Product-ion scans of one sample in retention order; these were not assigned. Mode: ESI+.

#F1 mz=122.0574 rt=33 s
122.057|999;
113.963|51;
107.025|40;
83.061|33;
81.067|30;
78.985|25

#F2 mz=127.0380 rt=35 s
127.037|999;
84.959|351;
109.028|130;
82.063|41;
102.975|41;
81.031|31

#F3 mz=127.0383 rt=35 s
127.037|999;
84.960|176;
88.023|59;
102.969|55;
109.030|55;
96.080|49

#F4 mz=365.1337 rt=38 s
365.132|999;
284.108|105;
165.071|97;
134.022|88;
147.078|88;
330.167|88;
164.989|85;
315.904|85;
340.230|82;
171.098|76

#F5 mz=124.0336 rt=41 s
84.961|999;
79.056|525;
83.059|491;
119.017|474;
102.964|423;
107.060|372;
83.975|288

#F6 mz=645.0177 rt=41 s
642.863|999;
446.652|853;
406.061|804;
238.991|780;
621.983|780;
416.401|755;
541.024|755;
493.074|731;
500.844|731;
492.427|707

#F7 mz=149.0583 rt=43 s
149.059|999;
102.053|97;
140.028|63;
104.045|60;
130.087|58;
138.989|56;
105.032|55;
126.018|55;
84.043|53;
137.039|51

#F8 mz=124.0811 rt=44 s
84.959|999;
107.066|697;
97.993|565;
101.005|509;
119.030|490;
102.020|433

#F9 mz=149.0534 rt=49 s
105.034|999;
132.001|972;
128.024|945;
96.015|581;
142.091|432;
97.006|378;
84.044|365;
130.055|365;
131.086|365;
138.003|351

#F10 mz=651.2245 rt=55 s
337.101|999;
339.122|200;
338.110|170;
522.952|140;
480.454|110;
566.269|107;
263.900|100;
322.844|83;
347.003|80;
580.342|77

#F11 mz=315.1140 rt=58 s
149.060|999;
150.062|160;
105.034|108;
136.076|84;
135.028|79;
151.038|74;
184.985|66;
277.053|64;
77.101|62;
199.151|62

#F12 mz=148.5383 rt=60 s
105.033|999;
132.004|434;
130.157|339;
100.019|302;
97.058|292;
114.969|273;
115.027|273;
138.057|273;
137.002|254;
85.050|217

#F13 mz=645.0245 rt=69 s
380.841|999;
622.019|999;
464.036|853;
373.416|828;
522.736|779;
380.983|633;
472.968|633;
307.268|609;
342.934|609;
490.883|585

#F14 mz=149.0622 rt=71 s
149.060|999;
105.032|160;
130.087|96;
143.043|65;
104.008|64;
137.098|52;
130.964|50;
84.958|48;
134.017|48;
127.001|46

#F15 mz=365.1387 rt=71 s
365.139|999;
310.172|116;
257.975|74;
328.191|74;
341.897|74;
363.210|68;
318.971|66;
248.011|63;
250.929|63;
84.941|55

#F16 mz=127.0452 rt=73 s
84.957|999;
102.973|394;
109.029|165;
88.024|140;
82.064|121;
116.959|108;
85.049|102

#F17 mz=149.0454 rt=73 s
105.034|999;
144.039|738;
123.028|695;
84.956|630;
99.001|564

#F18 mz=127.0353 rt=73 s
127.038|999;
84.959|353;
102.970|111;
109.035|53;
85.040|28;
97.027|25;
120.982|22

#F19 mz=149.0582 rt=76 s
149.061|999;
105.033|258;
97.009|77;
131.067|77;
105.963|55;
130.046|49

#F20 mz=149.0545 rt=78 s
132.003|999;
105.029|628;
126.043|486;
106.023|400;
102.055|328

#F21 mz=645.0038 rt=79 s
645.005|999;
338.121|485;
315.120|438;
490.071|361;
326.864|314;
281.874|295;
309.946|276;
267.804|266;
505.479|266;
622.038|266

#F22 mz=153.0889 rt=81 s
107.049|999;
153.090|152;
108.053|40;
113.008|35;
151.037|35;
116.966|28

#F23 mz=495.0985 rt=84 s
361.062|999;
245.035|175;
227.021|120;
345.007|112;
305.037|84;
226.047|81;
268.891|81;
362.060|81;
165.022|76;
245.994|76

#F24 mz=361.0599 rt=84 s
361.057|999;
341.011|266;
163.074|216;
227.024|183;
359.021|169;
199.012|156;
245.032|133;
200.067|120;
203.098|120;
254.994|106

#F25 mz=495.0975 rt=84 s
361.059|999;
245.033|544;
227.018|216;
363.063|153;
201.038|128;
209.017|119;
362.061|111;
290.038|100;
167.032|86;
337.112|86

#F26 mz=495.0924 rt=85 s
361.062|999;
245.038|340;
362.060|155;
343.047|117;
337.108|105;
107.048|99;
147.010|91;
219.052|76;
183.001|72;
201.010|72

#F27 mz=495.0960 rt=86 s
361.061|999;
362.062|466;
245.034|426;
209.007|103;
338.021|89;
183.033|84;
191.000|77;
227.022|75;
165.019|73;
166.040|70

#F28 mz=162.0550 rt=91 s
162.053|999;
107.047|152;
144.045|108;
142.021|91;
118.024|77;
139.032|75;
137.989|58

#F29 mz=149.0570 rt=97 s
149.059|999;
117.009|102;
120.982|85;
138.006|85;
122.022|80;
131.086|78;
90.977|73;
125.019|70;
124.030|66;
130.006|58

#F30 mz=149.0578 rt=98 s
149.059|999;
105.032|137;
95.051|85;
122.015|72;
132.005|63;
136.018|55;
116.004|35;
130.009|31

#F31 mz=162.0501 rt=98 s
144.044|999;
116.049|910;
134.055|866;
153.019|644;
140.988|444;
117.057|400;
116.965|355;
116.994|355

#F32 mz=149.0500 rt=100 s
105.033|999;
132.007|696;
130.084|472;
102.055|359;
88.012|337;
131.069|337;
88.954|258;
112.955|258;
125.994|247

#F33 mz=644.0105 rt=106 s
644.011|999;
410.974|90;
480.487|88;
622.019|85;
494.753|83;
405.031|77;
399.927|75;
293.098|72;
567.981|72;
577.972|70

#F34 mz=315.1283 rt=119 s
149.058|999;
168.042|153;
150.063|99;
105.033|88;
193.051|79;
114.091|77;
219.103|77;
254.088|77;
130.937|74;
157.088|74

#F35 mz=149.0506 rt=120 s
105.035|999;
130.086|401;
134.040|214;
131.057|187;
141.046|161;
107.084|152

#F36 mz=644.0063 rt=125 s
644.010|999;
489.393|139;
641.001|109;
520.799|103;
532.411|103;
319.937|94;
499.915|94;
485.831|91;
474.876|82;
505.530|82

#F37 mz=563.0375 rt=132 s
293.015|999;
294.018|253;
271.028|232;
295.011|214;
427.741|115;
173.113|112;
291.980|106;
321.996|106;
374.174|103;
273.024|97

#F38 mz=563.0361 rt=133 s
293.013|999;
271.038|140;
295.011|133;
311.023|128;
294.011|122;
156.014|84;
476.510|67;
463.426|60;
363.015|58;
253.989|55

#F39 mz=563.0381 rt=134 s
293.013|999;
294.018|158;
311.025|102;
377.206|69;
379.455|63;
365.138|60;
343.033|58;
474.204|56;
101.936|55;
272.035|53

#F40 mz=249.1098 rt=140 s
249.108|999;
217.074|182;
118.085|166;
189.008|96;
215.021|96;
239.928|91;
166.060|86;
197.020|86;
247.073|86;
227.072|83

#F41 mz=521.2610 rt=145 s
521.263|999;
231.097|275;
197.163|219;
248.129|155;
363.148|137;
286.105|117;
368.437|114;
503.254|109;
244.132|102;
378.242|102

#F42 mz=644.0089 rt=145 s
644.013|999;
641.006|166;
443.104|133;
355.985|113;
522.330|113;
317.217|110;
257.986|100;
279.916|97;
280.946|97;
498.384|93

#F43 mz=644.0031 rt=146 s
479.789|999;
317.995|800;
393.009|800;
375.049|774;
603.380|724;
509.778|699;
635.964|675;
451.039|649;
245.053|624;
268.930|624

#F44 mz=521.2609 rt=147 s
521.262|999;
363.155|132;
248.129|103;
380.180|100;
265.156|89;
231.104|82;
317.155|73;
493.269|70;
279.129|61;
212.104|55

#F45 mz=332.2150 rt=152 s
149.061|999;
173.127|541;
120.085|151;
150.063|135;
302.969|118;
329.047|118;
290.944|101;
105.033|84;
315.170|81;
322.109|81

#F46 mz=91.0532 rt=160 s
91.054|999;
90.990|38

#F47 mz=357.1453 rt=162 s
357.148|999;
329.072|76;
229.027|52;
217.113|51;
239.010|47;
309.116|45;
295.018|44;
246.149|38;
227.084|36;
307.067|36

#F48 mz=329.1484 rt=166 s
329.148|999;
127.083|70;
149.062|66;
191.061|66;
108.999|60;
132.043|60;
138.048|58;
91.053|57;
189.136|53;
223.949|52

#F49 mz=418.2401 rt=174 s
294.158|999;
293.156|581;
295.158|265;
193.099|176;
412.508|145;
276.143|102;
299.170|97;
313.205|94;
176.089|89;
194.104|89

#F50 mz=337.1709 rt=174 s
182.080|999;
164.070|368;
183.086|206;
124.074|141;
337.169|120;
154.084|84;
256.983|76;
299.979|74;
328.656|67;
165.075|65

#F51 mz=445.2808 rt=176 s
445.280|999;
221.134|316;
321.208|168;
195.116|141;
276.209|105;
166.086|90;
339.858|90;
416.132|90;
180.101|87;
308.038|83

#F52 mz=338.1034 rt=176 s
338.107|999;
182.081|593;
124.076|284;
164.070|238;
136.075|100;
266.095|96;
257.300|80;
269.035|72;
331.667|72;
127.093|70

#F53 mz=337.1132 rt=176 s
182.082|999;
164.069|268;
136.076|183;
335.138|175;
167.117|154;
201.122|154;
212.952|138;
299.779|134;
189.983|130;
261.040|130

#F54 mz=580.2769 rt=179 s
580.277|999;
300.133|386;
245.133|286;
250.986|133;
477.192|133;
254.124|123;
301.156|123;
246.134|117;
578.258|117;
268.962|113

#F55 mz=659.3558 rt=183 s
659.362|999;
333.140|327;
226.154|307;
229.156|284;
228.099|255;
175.070|178;
124.075|175;
157.058|155;
650.352|145;
430.190|139

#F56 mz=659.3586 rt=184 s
659.364|999;
229.155|470;
228.100|422;
226.155|221;
157.096|158;
384.269|126;
305.169|120;
180.113|117;
181.101|117;
447.738|113

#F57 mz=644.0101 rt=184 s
644.013|999;
522.142|107;
487.925|85;
544.655|85;
274.120|81;
401.719|81;
176.075|73;
275.138|73;
408.483|73;
473.339|73

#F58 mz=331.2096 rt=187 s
331.207|999;
149.059|504;
105.033|116;
271.214|85;
293.246|85;
329.195|74;
149.025|66;
202.041|57;
243.970|57;
132.096|55

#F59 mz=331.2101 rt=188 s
331.211|999;
149.059|388;
329.196|140;
105.030|36;
196.070|36;
232.113|35;
165.055|33;
192.097|33;
178.038|32;
210.021|31

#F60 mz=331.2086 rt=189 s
331.210|999;
149.059|183;
329.187|112;
81.069|28;
182.995|28;
240.118|27;
308.098|27;
314.110|26;
150.068|26;
117.071|24

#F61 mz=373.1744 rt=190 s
373.171|999;
163.043|170;
371.168|110;
165.997|104;
259.094|101;
246.944|98;
167.113|95;
165.074|91;
216.180|85;
235.084|85

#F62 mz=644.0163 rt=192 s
644.015|999;
166.096|103;
474.140|103;
400.804|92;
406.901|87;
577.074|87;
464.949|84;
589.164|84;
598.994|84;
641.376|84

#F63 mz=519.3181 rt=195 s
519.321|999;
265.154|235;
378.243|190;
248.131|116;
86.095|112;
231.106|54;
406.230|53;
491.317|50;
266.158|48;
344.065|45

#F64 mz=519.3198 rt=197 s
519.318|999;
265.154|202;
407.059|167;
248.131|139;
378.250|132;
480.280|132;
491.320|123;
502.291|120;
332.113|117;
298.047|110

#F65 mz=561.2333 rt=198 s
561.233|999;
375.118|120;
243.159|88;
501.216|88;
456.236|83;
488.531|83;
149.044|77;
335.142|77;
480.156|77;
531.144|77

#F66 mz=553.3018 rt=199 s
553.303|999;
120.079|460;
248.127|313;
265.154|292;
231.105|147;
202.121|135;
173.131|129;
337.095|120;
101.021|89;
525.335|89

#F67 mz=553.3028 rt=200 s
553.302|999;
120.079|458;
265.153|278;
248.130|228;
231.101|95;
266.161|88;
233.164|87;
378.239|79;
525.311|77;
191.126|66

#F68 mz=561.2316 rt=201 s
561.228|999;
559.118|110;
234.165|107;
442.963|104;
166.077|93;
127.076|90;
381.135|90;
394.132|90;
417.143|87;
469.196|87

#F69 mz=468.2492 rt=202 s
468.252|999;
344.172|645;
343.167|262;
345.170|233;
211.123|223;
270.131|200;
140.066|193;
271.146|164;
285.162|151;
255.119|138

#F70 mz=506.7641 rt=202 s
183.113|999;
506.759|445;
294.182|425;
415.714|378;
471.241|343;
485.241|188;
120.082|179;
223.140|176;
471.747|164;
437.201|158

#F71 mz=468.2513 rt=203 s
344.172|999;
468.250|908;
345.178|258;
285.162|243;
343.159|179;
178.088|149;
272.147|132;
361.296|123;
256.119|117;
286.161|117

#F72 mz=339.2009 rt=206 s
337.105|999;
339.203|175;
318.983|38;
223.992|36;
167.106|35;
166.088|33;
232.002|33;
247.144|29;
298.053|25;
152.994|23

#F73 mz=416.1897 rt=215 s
290.102|999;
291.107|189;
416.186|145;
124.076|107;
273.067|102;
158.061|97;
215.016|84;
199.118|82;
326.114|82;
324.144|76

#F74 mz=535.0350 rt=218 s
535.034|999;
302.989|420;
348.977|283;
188.073|228;
201.961|95;
349.975|89;
533.045|87;
303.989|78;
278.988|78;
183.949|59

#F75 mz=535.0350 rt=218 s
535.035|999;
302.988|515;
348.979|251;
188.075|221;
533.041|129;
201.962|101;
303.989|90;
293.956|89;
183.953|71;
278.990|64

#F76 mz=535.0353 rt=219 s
535.035|999;
302.989|614;
188.075|239;
348.977|183;
511.266|153;
183.949|152;
319.987|101;
347.969|95;
301.973|90;
300.990|88

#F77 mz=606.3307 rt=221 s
606.329|999;
317.147|478;
358.175|369;
301.159|140;
482.238|111;
257.130|109;
287.137|107;
439.528|100;
483.241|98;
359.169|94

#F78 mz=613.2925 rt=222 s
365.148|999;
343.148|491;
284.108|415;
321.165|364;
516.240|313;
465.283|296;
475.039|296;
523.959|296;
213.072|271;
237.946|271

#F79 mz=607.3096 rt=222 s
317.150|999;
358.179|358;
315.132|349;
343.172|233;
301.154|212;
464.222|200;
359.199|179;
156.958|149;
302.159|146;
318.155|140

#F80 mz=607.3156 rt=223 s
317.151|999;
607.322|482;
301.157|399;
358.176|343;
337.114|232;
482.227|225;
359.191|169;
318.157|155;
315.130|151;
302.158|137

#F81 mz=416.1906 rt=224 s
290.103|999;
291.104|699;
416.189|313;
158.062|147;
247.082|124;
330.101|124;
325.152|109;
414.218|109;
401.671|105;
240.091|102

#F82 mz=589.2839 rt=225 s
343.166|999;
344.168|180;
466.232|50;
467.240|38;
164.070|30;
211.122|25

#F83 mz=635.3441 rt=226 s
635.342|999;
387.189|640;
511.271|333;
465.224|301;
589.288|261;
512.257|156;
346.195|153;
388.200|153;
358.152|139;
387.122|139

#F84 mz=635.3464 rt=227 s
387.195|999;
635.347|289;
465.224|272;
511.269|252;
358.150|225;
589.293|221;
464.212|219;
388.195|132;
359.156|116;
346.191|103

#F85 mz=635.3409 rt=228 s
387.189|999;
635.348|472;
589.300|447;
358.155|405;
388.198|343;
511.272|321;
464.217|224;
465.222|206;
590.308|202;
510.265|197

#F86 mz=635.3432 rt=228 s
387.190|999;
635.347|423;
388.196|223;
464.223|200;
511.262|200;
465.226|194;
299.140|146;
358.148|137;
510.261|131;
512.265|131

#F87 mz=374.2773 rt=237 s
355.263|999;
356.268|329;
213.163|88;
374.277|82;
337.254|66;
245.155|57;
145.101|55;
227.180|51;
247.167|50;
313.218|50

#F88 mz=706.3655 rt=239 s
458.206|999;
644.000|406;
459.203|361;
217.120|211;
323.151|174;
598.345|136;
283.144|123;
460.219|123;
629.253|119;
386.184|116

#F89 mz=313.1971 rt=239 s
149.059|999;
313.200|561;
105.035|156;
263.118|112;
125.038|103;
85.062|88;
247.979|88;
297.193|88;
216.959|85;
226.065|85

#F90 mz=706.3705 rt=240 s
458.205|999;
706.363|716;
459.200|173;
343.159|162;
398.183|153;
275.124|139;
684.743|124;
481.207|104;
377.161|101;
392.067|101

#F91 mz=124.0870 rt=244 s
124.087|999;
92.951|50

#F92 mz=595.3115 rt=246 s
344.168|999;
592.324|897;
343.167|697;
468.239|246;
345.175|168;
120.081|166;
211.124|166;
284.152|150;
337.105|150;
593.336|146

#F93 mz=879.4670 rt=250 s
879.469|999;
631.316|384;
632.309|183;
507.240|167;
506.223|96;
508.251|89;
434.202|73;
633.339|73;
877.444|67;
634.317|64

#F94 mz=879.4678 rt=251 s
879.465|999;
631.310|482;
507.236|212;
506.228|202;
508.238|187;
632.313|163;
343.171|161;
434.206|113;
448.223|102;
449.223|72

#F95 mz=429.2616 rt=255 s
429.266|999;
163.146|39;
232.148|33;
119.086|31;
140.113|30;
305.018|29;
179.082|28;
288.988|28;
138.034|26;
381.206|26

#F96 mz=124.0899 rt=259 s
124.087|999;
119.035|43;
115.967|41;
84.047|31

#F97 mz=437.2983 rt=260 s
437.303|999;
89.061|140;
141.065|130;
435.284|117;
142.068|99;
394.381|99;
124.060|96;
243.133|94;
268.929|94;
334.208|94

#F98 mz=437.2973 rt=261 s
437.300|999;
141.067|361;
407.174|83;
435.199|81;
303.207|79;
388.040|74;
167.015|72;
231.049|72;
419.222|72;
435.285|72

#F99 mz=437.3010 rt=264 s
437.298|999;
123.053|160;
141.064|149;
124.077|138;
391.158|77;
283.079|67;
414.915|56;
364.170|53;
435.286|49;
187.040|47

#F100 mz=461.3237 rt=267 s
461.323|999;
308.186|102;
316.114|85;
287.163|73;
352.122|64;
112.118|58;
211.038|58;
337.200|58;
389.178|56;
149.064|54

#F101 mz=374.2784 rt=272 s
355.264|999;
356.266|325;
374.280|113;
239.179|89;
213.165|88;
145.102|79;
245.156|79;
199.150|55;
254.202|54;
337.255|52

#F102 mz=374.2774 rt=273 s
355.264|999;
356.268|263;
374.277|79;
239.179|75;
213.164|72;
245.153|70;
199.149|63;
254.202|62;
337.253|55;
357.271|50

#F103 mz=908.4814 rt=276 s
908.482|999;
729.414|161;
120.086|131;
322.149|127;
906.472|121;
230.148|117;
514.071|114;
490.991|111;
905.272|111;
193.159|107

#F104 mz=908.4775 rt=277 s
908.484|999;
784.103|132;
292.132|113;
826.582|105;
402.960|102;
183.088|94;
690.294|94;
867.388|88;
682.581|85;
285.058|83

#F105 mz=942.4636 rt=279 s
441.372|999;
942.451|982;
423.361|882;
424.370|476;
442.380|468;
141.019|386;
323.098|353;
635.414|333;
617.403|329;
217.199|310

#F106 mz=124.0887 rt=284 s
124.088|999;
120.005|144;
84.045|90;
100.943|87;
83.060|57

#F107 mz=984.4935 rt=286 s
982.429|999;
620.228|569;
982.041|541;
255.106|527;
913.093|527;
313.139|500;
881.453|485;
893.091|444;
730.177|430;
901.323|416

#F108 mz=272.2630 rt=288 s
254.255|999;
272.259|535;
235.142|321;
232.155|264;
268.028|243;
95.082|214;
97.063|207;
270.276|200;
157.097|193;
202.098|185

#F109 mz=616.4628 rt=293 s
245.937|999;
540.012|855;
246.918|795;
393.970|789;
477.982|762;
616.470|670;
411.982|592;
287.944|552;
413.975|513;
117.087|506

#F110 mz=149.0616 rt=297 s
149.060|999;
105.034|195;
107.051|67;
138.013|64;
143.992|64;
133.067|50

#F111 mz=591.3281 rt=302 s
343.164|999;
589.307|456;
466.228|193;
465.221|160;
344.162|106;
211.125|103;
464.217|103;
421.231|75;
346.194|71;
284.150|66

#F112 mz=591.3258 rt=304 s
343.165|999;
591.318|359;
344.173|249;
589.301|237;
346.188|120;
283.143|96;
164.069|93;
406.213|91;
464.220|91;
348.211|86

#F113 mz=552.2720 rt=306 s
552.272|999;
120.081|599;
248.129|154;
202.121|136;
231.100|94;
136.077|81;
343.201|81;
189.093|74;
196.130|73;
293.151|71

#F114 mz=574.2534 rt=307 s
574.256|999;
558.310|136;
478.167|112;
133.097|103;
353.175|100;
210.971|95;
411.196|95;
373.216|89;
276.166|86;
269.929|80

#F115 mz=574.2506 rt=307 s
574.256|999;
174.979|113;
310.945|107;
447.253|98;
356.889|95;
261.085|91;
546.272|91;
245.216|88;
289.164|88;
477.140|88

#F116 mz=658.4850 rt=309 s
175.133|999;
117.089|673;
233.173|239;
99.078|155;
291.199|124;
597.785|115;
251.196|112;
616.835|105;
515.114|102;
368.273|99

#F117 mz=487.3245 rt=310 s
487.328|999;
313.269|132;
485.322|104;
461.967|82;
416.651|80;
298.103|71;
416.053|67;
410.182|65;
303.033|63;
163.118|58

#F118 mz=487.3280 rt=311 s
487.321|999;
313.275|218;
107.084|113;
449.270|110;
357.273|96;
171.110|91;
381.105|89;
445.276|89;
130.089|81;
159.008|81

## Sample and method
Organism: Homo sapiens
Acquired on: impact
Sample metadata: method: C18 reverse phase, ESI positive, Maxis Impact HD; extract: ethanol-water (9:1); material: feces; time: day 18; clinical group: healthy
Project: Malawi Legume Study
Accession: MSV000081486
